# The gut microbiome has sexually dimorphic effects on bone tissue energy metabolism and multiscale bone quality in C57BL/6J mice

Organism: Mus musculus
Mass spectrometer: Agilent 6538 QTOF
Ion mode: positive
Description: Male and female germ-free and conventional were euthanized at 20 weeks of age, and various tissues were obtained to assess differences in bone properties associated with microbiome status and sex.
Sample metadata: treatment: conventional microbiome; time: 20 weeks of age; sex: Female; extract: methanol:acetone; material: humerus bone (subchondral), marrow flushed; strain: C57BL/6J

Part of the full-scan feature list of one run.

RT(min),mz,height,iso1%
0.18,226.948,5.6e4,5
0.18,158.959,2.9e4,-
0.18,430.908,1.4e4,-
0.18,135.001,9.4e3,-
0.21,294.932,2.2e4,-
0.21,137.110,1.3e4,-
0.25,362.924,1.4e4,-
0.25,103.127,1.1e4,-
0.30,261.128,1.1e4,-
0.30,121.086,8.4e3,-
0.32,162.123,1.2e4,-
0.32,226.152,9.5e3,26
0.32,134.093,8.5e3,-
0.36,184.977,8.0e3,-
0.43,162.992,8.2e3,-
0.46,108.077,1.5e4,10
0.46,212.140,1.0e4,-
0.48,132.984,9.1e3,-
0.61,118.120,8.2e3,-
0.68,148.110,1.1e4,-
0.68,217.103,9.3e3,-
0.84,553.251,6.2e4,-
0.84,643.288,5.5e4,40
0.84,659.281,3.0e4,-
0.84,439.127,2.9e4,-
0.84,441.126,1.6e4,-
0.86,419.179,6.7e4,-
0.86,343.216,4.0e4,-
0.86,686.434,9.1e3,-
0.86,442.252,8.7e3,-
0.89,359.216,8.7e4,-
0.89,398.235,6.1e4,-
0.89,433.251,2.7e4,-
0.91,637.383,9.2e3,-
0.98,581.363,3.1e6,32
0.98,537.333,2.6e6,29
0.98,493.306,1.6e6,27
0.98,851.391,9.5e5,53
0.98,604.438,9.4e5,36
0.98,560.407,9.1e5,33
0.98,460.262,8.8e5,28
0.98,449.279,5.2e5,27
0.98,516.380,5.0e5,34
0.98,489.336,2.7e5,-
0.98,472.353,2.7e5,33
0.98,445.307,2.2e5,-
0.98,401.281,1.3e5,-
0.98,553.308,9.4e4,-
1.00,625.385,3.2e6,33
1.00,581.354,2.2e6,45
1.00,620.428,7.7e5,34
1.00,648.459,6.9e5,37
1.00,415.208,5.8e5,27
1.00,576.401,5.2e5,-
1.00,577.403,3.4e5,-
1.00,532.379,3.0e5,-
1.00,641.358,2.2e5,37
1.00,119.082,1.4e5,-
1.00,405.255,1.3e5,-
1.00,130.155,1.3e5,-
1.00,461.263,1.2e5,-
1.00,488.352,1.1e5,-
1.00,437.307,6.3e4,-
1.00,600.460,6.3e4,-
1.02,245.133,2.7e6,10
1.02,669.410,2.2e6,36
1.02,289.155,9.3e5,13
1.02,664.453,7.2e5,44
1.02,438.187,4.3e5,18
1.02,685.386,2.1e5,38
1.02,474.252,1.1e5,-
1.02,136.110,9.4e4,-
1.02,100.109,3.6e4,-
1.05,122.095,3.0e5,16
1.05,124.086,2.4e5,-
1.05,758.464,1.8e5,-
1.05,453.164,9.5e4,31
1.05,616.459,6.3e4,-
1.07,727.449,2.9e4,-
1.09,713.437,1.1e6,38
1.09,729.410,2.5e5,40
1.11,736.510,5.3e5,29
1.11,708.476,4.0e5,48
1.11,102.127,2.1e5,-
1.11,312.230,1.3e5,-
1.11,231.117,5.6e4,-
1.14,688.513,6.5e4,-
1.14,660.478,4.7e4,-
1.16,628.336,3.4e5,37
1.16,468.386,2.2e4,-
1.18,512.412,3.5e4,-
1.18,562.417,3.3e4,-
1.20,214.136,7.7e5,10
1.20,780.536,4.9e5,42
1.20,757.458,4.2e5,-
1.20,752.509,2.7e5,44
1.20,774.437,6.0e4,-
1.23,243.117,3.6e4,-
1.23,598.331,2.9e4,-
1.25,604.438,9.6e5,36
